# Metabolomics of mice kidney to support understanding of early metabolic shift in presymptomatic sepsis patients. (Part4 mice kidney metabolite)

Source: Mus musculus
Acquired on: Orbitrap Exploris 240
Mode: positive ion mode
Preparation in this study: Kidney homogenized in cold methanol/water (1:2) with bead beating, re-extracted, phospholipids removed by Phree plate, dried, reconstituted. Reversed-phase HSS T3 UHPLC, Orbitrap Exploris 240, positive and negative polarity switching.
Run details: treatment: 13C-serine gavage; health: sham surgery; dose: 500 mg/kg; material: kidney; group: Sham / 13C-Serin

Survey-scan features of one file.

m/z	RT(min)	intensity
267.643	5.36	1.7e5
470.309	5.36	1.3e5
227.248	5.36	1.2e5
186.076	5.36	1.1e5
352.198	5.37	4.9e5
276.181	5.37	3.6e5
421.193	5.37	2.9e5
250.144	5.37	2.9e5
239.132	5.37	2.5e5
276.108	5.37	1.7e5
321.706	5.37	1.4e5
477.257	5.37	1.2e5
190.107	5.39	8.3e5
332.171	5.39	7.4e5
80.049	5.39	6.4e5
303.145	5.39	5.1e5
183.076	5.39	4.4e5
172.097	5.39	3.5e5
136.062	5.39	3.4e5
115.075	5.39	1.8e5
225.073	5.39	1.6e5
192.114	5.39	1.6e5
212.089	5.39	1.5e5
220.146	5.39	1.3e5
294.181	5.40	8.1e5
150.055	5.40	7.5e5
230.139	5.40	2.7e5
331.234	5.40	2.2e5
182.081	5.40	2.0e5
101.060	5.40	1.4e5
272.161	5.40	1.1e5
151.061	5.40	1.0e5
375.235	5.41	1.6e5
584.298	5.41	1.2e5
285.083	5.42	1.0e6
307.065	5.42	6.8e5
514.262	5.42	2.7e5
407.229	5.42	2.2e5
199.108	5.42	1.3e5
323.039	5.42	1.3e5
536.244	5.42	1.1e5
411.745	5.42	1.0e5
146.081	5.43	9.0e5
260.161	5.43	7.6e5
267.134	5.43	5.2e5
144.065	5.43	4.8e5
78.046	5.43	2.2e5
148.088	5.43	1.6e5
71.049	5.43	1.5e5
168.063	5.43	1.5e5
302.171	5.43	9.6e4
167.081	5.44	2.7e5
235.111	5.44	1.9e5
467.741	5.44	1.1e5
583.284	5.44	1.0e5
147.047	5.45	1.1e6
104.053	5.45	9.6e5
298.115	5.45	4.5e5
373.256	5.45	4.0e5
241.118	5.45	2.8e5
116.071	5.45	2.2e5
259.129	5.45	9.6e4
69.045	5.47	6.0e5
252.109	5.47	3.4e5
144.138	5.47	2.9e5
281.113	5.47	1.5e5
138.128	5.47	1.5e5
100.112	5.47	1.1e5
359.240	5.48	4.3e5
265.195	5.48	1.0e5
239.149	5.49	2.4e5
256.175	5.49	1.6e5
414.264	5.49	1.6e5
252.159	5.50	6.8e5
320.175	5.50	5.8e5
267.097	5.50	3.8e5
288.192	5.50	2.7e5
306.166	5.50	1.7e5
354.115	5.51	5.9e5
219.134	5.51	3.9e5
304.175	5.51	2.9e5
274.140	5.51	2.0e5
158.100	5.51	1.5e5
120.044	5.51	1.2e5
296.043	5.51	1.0e5
291.064	5.51	1.0e5
272.066	5.51	9.7e4
401.185	5.52	1.2e6
573.306	5.52	1.0e6
156.104	5.52	9.7e5
746.435	5.52	8.6e5
347.266	5.52	8.3e5
137.087	5.52	8.0e5
117.959	5.52	7.5e5
126.118	5.52	7.2e5
231.134	5.52	6.3e5
596.296	5.52	5.9e5
823.344	5.52	4.9e5
801.361	5.52	4.4e5
138.093	5.52	4.3e5
175.134	5.52	4.2e5
558.341	5.52	4.1e5
109.092	5.52	3.1e5
446.182	5.52	2.6e5
195.112	5.52	2.0e5
423.167	5.52	2.0e5
136.081	5.52	2.0e5
974.488	5.52	1.9e5
595.288	5.52	1.8e5
113.087	5.52	1.7e5
674.239	5.52	1.3e5
129.128	5.52	1.3e5
110.098	5.52	1.3e5
155.097	5.52	1.2e5
237.087	5.52	1.2e5
108.086	5.52	1.1e5
187.108	5.52	1.1e5
387.272	5.52	1.0e5
385.212	5.52	1.0e5
437.162	5.52	1.0e5
218.101	5.52	9.9e4
315.064	5.52	9.8e4
442.188	5.52	9.6e4
221.095	5.54	9.7e5
274.213	5.54	6.0e5
265.079	5.54	4.7e5
359.240	5.54	4.2e5
104.053	5.54	2.9e5
172.124	5.54	2.1e5
118.078	5.54	1.5e5
276.155	5.54	1.3e5
273.055	5.54	1.0e5
302.160	5.55	1.1e6
360.214	5.55	4.8e5
317.113	5.55	1.8e5
227.139	5.56	9.1e5
215.139	5.56	8.4e5
134.081	5.56	6.6e5
251.106	5.56	4.5e5
255.132	5.56	2.7e5
373.281	5.56	2.7e5
290.171	5.56	2.6e5
393.135	5.56	2.5e5
209.102	5.56	2.5e5
171.113	5.56	1.8e5
551.257	5.56	1.2e5
272.160	5.56	9.1e4
266.011	5.57	1.0e6
131.049	5.57	1.0e6
393.169	5.57	8.9e5
550.163	5.57	8.8e5
385.085	5.57	7.0e5
418.266	5.57	5.4e5
103.054	5.57	4.5e5
558.214	5.57	4.0e5
490.215	5.57	2.0e5
107.049	5.57	1.9e5
407.066	5.57	1.8e5
121.078	5.57	1.6e5
368.145	5.57	1.2e5
407.209	5.57	1.1e5
250.039	5.57	1.1e5
148.076	5.57	9.7e4
549.155	5.58	3.0e5
572.145	5.58	2.7e5
184.170	5.58	2.1e5
210.074	5.58	1.7e5
247.111	5.58	1.6e5
167.083	5.58	1.5e5
170.081	5.58	1.4e5
283.014	5.58	1.2e5
347.193	5.58	9.6e4
317.182	5.58	9.4e4
287.993	5.58	9.0e4
384.772	5.59	4.5e5
418.753	5.59	4.0e5
479.225	5.59	2.5e5
402.235	5.59	2.4e5
208.133	5.59	2.3e5
246.145	5.59	2.3e5
158.081	5.59	1.8e5
361.208	5.59	1.7e5
361.245	5.59	9.5e4
643.391	5.60	2.2e5
468.257	5.60	1.8e5
429.264	5.60	1.4e5
376.197	5.60	1.2e5
300.217	5.61	4.5e5
221.170	5.61	2.7e5
379.144	5.61	2.1e5
487.324	5.61	1.8e5
288.192	5.61	1.6e5
417.246	5.61	9.8e4
260.160	5.62	5.1e5
232.154	5.62	4.4e5
222.149	5.62	2.5e5
416.262	5.62	1.9e5
242.150	5.62	1.6e5
302.172	5.62	1.0e5
570.325	5.64	9.7e5
203.139	5.64	8.1e5
117.959	5.64	6.4e5
302.219	5.64	5.2e5
283.129	5.64	2.1e5
467.348	5.64	1.5e5
264.159	5.64	1.3e5
331.198	5.64	1.2e5
136.112	5.64	1.1e5
157.133	5.64	9.2e4
399.266	5.65	3.2e5
136.076	5.65	2.4e5
344.685	5.65	2.1e5
342.164	5.65	1.9e5
263.889	5.65	9.9e4
290.171	5.65	9.7e4
275.100	5.66	5.3e5
295.129	5.66	2.2e5
320.182	5.66	2.1e5
332.171	5.67	4.1e5
286.176	5.67	2.0e5
331.234	5.67	1.7e5
288.181	5.67	1.6e5
180.102	5.67	1.1e5
89.060	5.68	1.0e6
118.086	5.68	9.6e5
133.086	5.68	8.7e5
217.105	5.68	4.3e5
177.112	5.68	3.6e5
232.118	5.68	1.7e5
449.790	5.68	1.6e5
549.781	5.68	1.1e5
212.149	5.68	1.0e5
377.146	5.69	7.2e5
494.261	5.69	5.7e5
137.046	5.69	4.3e5
251.077	5.69	3.3e5
241.215	5.69	2.3e5
241.116	5.69	2.0e5
292.133	5.69	2.0e5
273.059	5.69	1.8e5
189.123	5.69	1.8e5
399.185	5.69	1.7e5
324.155	5.69	1.7e5
375.729	5.69	1.6e5
378.213	5.69	1.5e5
377.203	5.69	1.4e5
201.123	5.69	1.2e5
536.804	5.69	9.9e4
100.076	5.70	5.1e5
437.251	5.70	2.2e5
494.746	5.70	1.7e5
160.097	5.70	9.7e4
318.191	5.72	1.0e5
407.193	5.72	9.9e4
286.182	5.73	9.3e5
306.197	5.73	5.1e5
233.149	5.73	2.8e5
373.281	5.73	1.7e5
229.663	5.73	1.6e5
543.277	5.73	9.4e4
246.145	5.74	8.3e5
225.121	5.74	4.5e5
72.081	5.74	4.4e5
161.071	5.74	2.5e5
371.265	5.74	2.2e5
229.118	5.74	1.8e5
104.071	5.74	1.7e5
268.127	5.74	1.3e5
256.850	5.75	7.1e5
357.747	5.75	3.9e5
589.354	5.75	1.9e5
442.267	5.75	9.9e4
315.109	5.75	9.2e4
300.202	5.76	3.3e5
283.175	5.76	1.6e5
264.188	5.76	1.5e5
372.170	5.76	1.2e5
387.176	5.76	1.1e5
505.257	5.76	1.1e5
558.325	5.76	9.2e4
540.801	5.77	8.7e5
504.282	5.77	3.7e5
281.150	5.77	2.8e5
298.129	5.77	2.4e5
346.222	5.77	1.8e5
466.751	5.77	9.8e4
90.055	5.78	1.1e6
595.325	5.78	7.5e5
279.134	5.78	6.0e5
261.145	5.78	5.5e5
401.287	5.78	2.7e5
243.134	5.80	1.2e6
258.074	5.80	8.7e5
184.097	5.80	8.0e5
282.143	5.80	4.5e5
246.114	5.80	1.7e5
265.196	5.80	1.3e5
320.043	5.80	1.3e5
434.204	5.80	1.2e5
269.159	5.81	5.0e5
449.218	5.81	4.1e5
240.079	5.81	4.1e5
373.256	5.81	2.5e5
221.116	5.81	1.8e5
114.066	5.81	1.4e5
312.130	5.81	1.3e5
433.193	5.81	1.2e5
554.625	5.81	1.2e5
449.783	5.81	1.2e5
384.115	5.82	6.5e5
249.127	5.82	5.5e5
206.139	5.82	4.7e5
218.079	5.82	4.5e5
136.076	5.82	4.4e5
137.060	5.82	2.6e5
517.275	5.82	2.4e5
618.699	5.82	1.5e5
221.170	5.83	1.0e6
265.122	5.83	6.6e5
234.178	5.83	2.8e5
193.138	5.83	2.6e5
467.348	5.83	2.1e5
288.192	5.83	1.2e5
189.123	5.84	1.1e6
143.118	5.84	3.5e5
254.094	5.84	2.1e5
476.265	5.84	1.8e5
360.213	5.84	1.2e5
211.105	5.84	1.2e5
446.273	5.84	1.1e5
430.278	5.84	1.0e5
362.132	5.84	9.4e4
171.113	5.84	9.3e4
223.108	5.85	7.3e5
501.315	5.85	1.9e5
247.129	5.85	1.8e5
225.121	5.86	1.0e6
157.133	5.86	5.6e5
299.190	5.86	5.5e5
544.765	5.86	1.9e5
303.064	5.86	1.6e5
607.331	5.86	1.2e5
523.257	5.86	1.1e5
478.251	5.86	9.5e4
458.309	5.86	9.1e4
321.108	5.86	9.1e4
87.044	5.87	1.1e6
155.031	5.87	6.2e5
101.023	5.87	6.2e5
133.049	5.87	6.0e5
185.128	5.87	2.9e5
423.235	5.87	1.3e5
274.176	5.87	9.6e4
241.095	5.87	9.3e4
256.850	5.88	1.1e6
326.169	5.88	9.8e5
304.186	5.88	9.7e5
300.217	5.88	9.4e5
312.153	5.88	2.6e5
286.176	5.88	2.3e5
290.171	5.88	2.3e5
502.298	5.88	1.2e5
362.759	5.88	1.2e5
342.143	5.88	1.2e5
252.109	5.88	1.2e5
401.287	5.88	1.0e5
359.229	5.90	3.9e5
215.139	5.90	3.0e5
255.132	5.90	2.8e5
522.304	5.90	2.4e5
306.145	5.90	1.3e5
451.732	5.90	1.1e5
692.372	5.90	1.0e5
269.160	5.91	3.3e5
331.198	5.91	1.6e5
333.192	5.91	1.6e5
135.102	5.91	1.5e5
114.066	5.91	1.3e5
157.083	5.91	1.3e5
117.091	5.91	1.2e5
86.096	5.92	8.7e5
253.128	5.92	7.9e5
407.185	5.92	5.6e5
501.754	5.92	3.2e5
270.155	5.92	2.0e5
292.201	5.92	1.4e5
375.767	5.92	1.3e5
456.743	5.93	4.2e5
258.170	5.93	3.1e5
293.190	5.93	2.8e5
308.197	5.93	2.6e5
499.252	5.93	1.9e5
276.181	5.93	1.8e5
85.065	5.93	1.8e5
300.200	5.93	1.3e5
585.375	5.93	1.1e5
118.086	5.94	9.3e5
159.102	5.94	3.5e5
264.188	5.94	2.9e5
261.090	5.94	1.1e5
